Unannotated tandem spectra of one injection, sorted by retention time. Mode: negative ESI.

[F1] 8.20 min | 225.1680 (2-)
strong (>30%): 137.035 152.045 182.101
medium (5-30%): 207.097 122.023
weak (<5%): 178.025 150.019 106.029 107.037 122.047 50.570 135.187 135.618 100.257

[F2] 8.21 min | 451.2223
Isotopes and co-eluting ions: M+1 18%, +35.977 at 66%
strong (>30%): 225.106
medium (5-30%): 152.047 250.109 300.814 159.899 51.957 325.110 155.086 72.006

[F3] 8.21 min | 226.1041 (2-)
strong (>30%): 138.038 137.035 183.104 153.049 152.045
medium (5-30%): 182.101 153.061 208.100 123.027
weak (<5%): 108.040 151.022 122.023 154.069 179.109

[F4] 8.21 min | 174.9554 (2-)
strong (>30%): 146.960
medium (5-30%): 118.965 174.956
weak (<5%): 116.928

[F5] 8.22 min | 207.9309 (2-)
strong (>30%): 103.919 87.924
medium (5-30%): 179.936 104.927 123.945 105.935 88.932 145.930 118.943 90.947
weak (<5%): 163.941 146.964 166.061

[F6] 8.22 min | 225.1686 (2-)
strong (>30%): 137.035 152.045 182.101
medium (5-30%): 152.057 207.096 122.023
weak (<5%): 150.019 153.063 106.029 178.107 122.047 85.949 138.203 104.227

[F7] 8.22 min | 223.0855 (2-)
strong (>30%): 138.038 137.035 180.085 153.049
medium (5-30%): 152.044 179.082 205.081 123.027
weak (<5%): 122.024 151.050 176.091 108.040 165.060 179.029

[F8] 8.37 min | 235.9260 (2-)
strong (>30%): 103.919 87.924 102.948 145.930 146.938
medium (5-30%): 88.932 101.940 190.928 106.943 164.930 90.947 105.935
weak (<5%): 235.925 84.567

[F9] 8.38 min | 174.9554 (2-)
strong (>30%): 146.960
medium (5-30%): 118.965 174.955
weak (<5%): 116.927

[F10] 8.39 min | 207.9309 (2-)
strong (>30%): 103.919 87.924
medium (5-30%): 179.936 123.945 104.927 105.935 88.932 118.943 106.942
weak (<5%): 166.061 101.400 158.295 117.935 193.258

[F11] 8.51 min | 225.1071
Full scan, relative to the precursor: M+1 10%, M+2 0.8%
strong (>30%): 225.107 137.035
medium (5-30%): 182.101 152.045
weak (<5%): 152.058 178.105 207.098 123.901

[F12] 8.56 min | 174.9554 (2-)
strong (>30%): 146.960
medium (5-30%): 118.965 174.955
weak (<5%): 116.928

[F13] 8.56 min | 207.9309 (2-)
strong (>30%): 103.919 87.924
medium (5-30%): 179.936 123.945 104.927 105.935 118.942 88.932 106.942
weak (<5%): 86.626 94.354 133.884 127.347 71.278

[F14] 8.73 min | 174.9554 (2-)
strong (>30%): 146.960
medium (5-30%): 118.965 174.955
weak (<5%): 116.928

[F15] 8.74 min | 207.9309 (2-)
strong (>30%): 103.919 87.924
medium (5-30%): 179.936 123.945 104.927 88.932 105.935 106.942 118.943
weak (<5%): 153.689 77.733 156.043 77.739 162.550

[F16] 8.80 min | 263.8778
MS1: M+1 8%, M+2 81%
strong (>30%): 165.978 263.878

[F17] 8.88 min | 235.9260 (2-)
strong (>30%): 103.919 87.924 146.938 102.948 145.930
medium (5-30%): 101.940 88.932 106.942 164.931 90.948 105.935 190.928 235.925
weak (<5%): 104.927

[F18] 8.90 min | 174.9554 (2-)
strong (>30%): 146.960
medium (5-30%): 118.965 174.955
weak (<5%): 116.927

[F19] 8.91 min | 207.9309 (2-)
strong (>30%): 103.919 87.924
medium (5-30%): 179.936 104.927 123.945 88.932 105.934 118.943 106.942
weak (<5%): 212.147 90.948 153.697 74.952 180.972

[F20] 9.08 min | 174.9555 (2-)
strong (>30%): 146.960
medium (5-30%): 118.965 174.955
weak (<5%): 116.927

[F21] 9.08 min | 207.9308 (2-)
strong (>30%): 103.919 87.924
medium (5-30%): 179.935 123.945 104.927 88.932 105.935 118.942 106.942
weak (<5%): 121.901 145.929 85.322 98.169 68.585

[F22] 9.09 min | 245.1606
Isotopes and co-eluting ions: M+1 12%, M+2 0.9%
strong (>30%): 245.160 137.035
medium (5-30%): 138.041
weak (<5%): 153.052 202.154 107.037 201.148 227.148

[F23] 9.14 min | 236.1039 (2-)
strong (>30%): 236.104 137.035
medium (5-30%): 152.046 193.098
weak (<5%): 107.037 151.050

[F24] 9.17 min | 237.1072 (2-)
strong (>30%): 237.107
medium (5-30%): 138.039 137.035
weak (<5%): 194.101 153.049 152.046 107.036 219.096 108.040 192.581 169.785 83.445 193.308

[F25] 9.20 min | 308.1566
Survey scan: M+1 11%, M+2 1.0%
strong (>30%): 61.987

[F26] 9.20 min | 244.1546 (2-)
strong (>30%): 244.154
medium (5-30%): 137.035 153.052
weak (<5%): 201.148 138.041 122.024 154.069 200.141 107.037 178.025 150.019 152.044 226.143

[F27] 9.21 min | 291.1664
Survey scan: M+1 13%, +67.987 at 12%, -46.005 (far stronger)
strong (>30%): 245.161
medium (5-30%): 137.035 153.051 106.918

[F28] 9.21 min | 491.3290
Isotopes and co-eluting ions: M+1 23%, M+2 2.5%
strong (>30%): 245.161
medium (5-30%): 137.035 153.052
weak (<5%): 350.801

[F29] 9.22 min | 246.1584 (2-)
strong (>30%): 138.039 137.035 154.056 153.052
medium (5-30%): 203.158 202.152 139.046 155.074 123.027 122.023
weak (<5%): 151.022 179.029 228.153

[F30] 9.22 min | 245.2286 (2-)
strong (>30%): 137.035 153.052
medium (5-30%): 202.154 138.041 122.024 201.148 154.070 178.025 107.036
weak (<5%): 150.019 106.029 92.026 123.054

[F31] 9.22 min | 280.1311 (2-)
strong (>30%): 244.154
medium (5-30%): 137.035
weak (<5%): 153.052

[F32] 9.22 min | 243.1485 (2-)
strong (>30%): 243.148
medium (5-30%): 137.035 153.052
weak (<5%): 200.141 138.041 199.135 122.024 154.070 178.025 150.018 152.046 107.036 225.137

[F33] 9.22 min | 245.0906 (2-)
strong (>30%): 137.035 153.052
medium (5-30%): 202.154 138.041 201.148 122.024 154.069 107.036
weak (<5%): 178.026 150.018 227.150

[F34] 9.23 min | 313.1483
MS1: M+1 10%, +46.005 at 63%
strong (>30%): 245.160
medium (5-30%): 137.035 153.052

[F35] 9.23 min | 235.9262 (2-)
strong (>30%): 103.919 87.924 137.035 146.938 102.948
medium (5-30%): 88.932 145.930 101.940 106.943 90.948 190.928 164.931 105.934 152.045

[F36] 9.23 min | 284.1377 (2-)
strong (>30%): 246.163
medium (5-30%): 138.039
weak (<5%): 137.035 161.115 62.906 57.826 83.858 98.126 63.780

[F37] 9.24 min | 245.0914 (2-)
strong (>30%): 137.035 153.052
medium (5-30%): 202.154 138.041 122.024 201.147 154.069
weak (<5%): 107.036 150.018 178.025 227.150 155.076 198.160 123.054

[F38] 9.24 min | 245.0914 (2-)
strong (>30%): 137.035 153.052
medium (5-30%): 202.155 138.041 122.024 201.148 154.070
weak (<5%): 150.019 107.036 178.025 227.149 123.054

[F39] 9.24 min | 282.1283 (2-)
strong (>30%): 246.164
medium (5-30%): 244.154 137.035 138.039
weak (<5%): 153.053

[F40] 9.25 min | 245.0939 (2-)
strong (>30%): 137.035 153.052
medium (5-30%): 202.154 138.041 154.069 122.024 201.148
weak (<5%): 107.036 178.025 150.019 227.150 155.076 106.029 226.143

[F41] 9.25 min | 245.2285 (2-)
strong (>30%): 137.035 153.052
medium (5-30%): 202.155 138.041 122.024 154.069 178.025 201.148
weak (<5%): 107.036 150.019 155.075 154.057 226.141 266.034

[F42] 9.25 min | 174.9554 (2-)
strong (>30%): 146.960
medium (5-30%): 118.965 174.955
weak (<5%): 116.927

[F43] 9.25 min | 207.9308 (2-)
strong (>30%): 103.919 87.924
medium (5-30%): 179.936 123.945 104.927 105.935 106.943 118.942 88.932 145.930
weak (<5%): 50.292 182.765 87.033 193.957

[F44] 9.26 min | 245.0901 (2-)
strong (>30%): 137.035 153.052
medium (5-30%): 202.154 138.041 201.148 154.069 122.024 150.019
weak (<5%): 107.036 178.025 227.150 155.074

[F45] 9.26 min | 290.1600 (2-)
strong (>30%): 244.154
medium (5-30%): 183.941 298.460 73.350 51.647 74.477 66.888

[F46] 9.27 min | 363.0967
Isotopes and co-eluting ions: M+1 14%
strong (>30%): 116.927
medium (5-30%): 253.127 133.879 92.975 226.288

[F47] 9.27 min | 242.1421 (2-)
strong (>30%): 242.141
medium (5-30%): 137.035 153.052 181.159 225.150
weak (<5%): 199.135 198.128 122.024 138.041 153.063 224.166 107.036 152.045 154.070

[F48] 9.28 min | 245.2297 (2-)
strong (>30%): 137.035 153.052
medium (5-30%): 202.155 138.041 154.069 150.019 201.148 107.036 178.025 122.024
weak (<5%): 198.157 155.075 104.234 73.384

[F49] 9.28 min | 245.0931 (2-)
strong (>30%): 137.035 153.052
medium (5-30%): 202.154 138.041 154.069 122.024 201.148
weak (<5%): 107.036 150.018 178.026 155.075 226.144 227.149 123.054

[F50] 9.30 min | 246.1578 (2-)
strong (>30%): 138.039 137.035 154.056
medium (5-30%): 153.052 203.157 202.152 122.023 155.072 139.044 154.068 228.153
weak (<5%): 108.040 123.027 151.022

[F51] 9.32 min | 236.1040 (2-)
strong (>30%): 236.104
medium (5-30%): 137.035 152.046 193.098
weak (<5%): 151.051 122.024 106.029 150.018 218.094 122.047 107.037 178.025 136.027 97.307

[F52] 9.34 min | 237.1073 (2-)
strong (>30%): 237.107
medium (5-30%): 138.038 137.035 153.049 152.046 194.101
weak (<5%): 182.614 98.369 174.236 97.323 87.422 112.121

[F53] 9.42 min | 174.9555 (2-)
strong (>30%): 146.960
medium (5-30%): 118.965 174.955
weak (<5%): 116.928

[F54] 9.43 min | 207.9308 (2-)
strong (>30%): 103.919 87.924
medium (5-30%): 179.936 105.935 88.932 104.927 123.945 118.943 145.930 106.943 166.061
weak (<5%): 170.326 124.157 96.929

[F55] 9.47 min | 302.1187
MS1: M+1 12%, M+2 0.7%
strong (>30%): 61.987
weak (<5%): 238.114

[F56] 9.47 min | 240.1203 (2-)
strong (>30%): 138.038 137.035 197.120 153.050 152.045
medium (5-30%): 222.115 196.116 123.027 151.051 71.068 122.023 193.124 179.028 108.040

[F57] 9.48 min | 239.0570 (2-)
strong (>30%): 137.035 152.046 196.117
medium (5-30%): 151.050 122.024 221.112
weak (<5%): 107.037 71.068 106.029 178.026 150.019 164.059 192.122 146.048

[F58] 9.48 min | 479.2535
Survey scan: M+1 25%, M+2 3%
strong (>30%): 239.123
medium (5-30%): 137.034 152.046 196.116

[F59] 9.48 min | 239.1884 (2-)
strong (>30%): 137.035 152.046 196.117
medium (5-30%): 151.050 122.024 221.112
weak (<5%): 107.036 71.068 150.018 178.025 106.029 164.058 122.048

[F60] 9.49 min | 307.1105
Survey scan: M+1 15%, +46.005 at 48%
strong (>30%): 239.123
medium (5-30%): 137.035 152.046
weak (<5%): 196.116

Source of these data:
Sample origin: Homo sapiens
MS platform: Thermo Q Exactive HF hybrid Orbitrap
Sample: material: stool; clinical group: peanut allergy; method: reversed phase C18, negative mode, targeted PRM, derivatized SCFA; time: mid-childhood; chromatography: Reversed phase; Acquity BEH C18 (150 x 2mm, 1.7um); treatment: peanut allergy_mid-childhood
Title: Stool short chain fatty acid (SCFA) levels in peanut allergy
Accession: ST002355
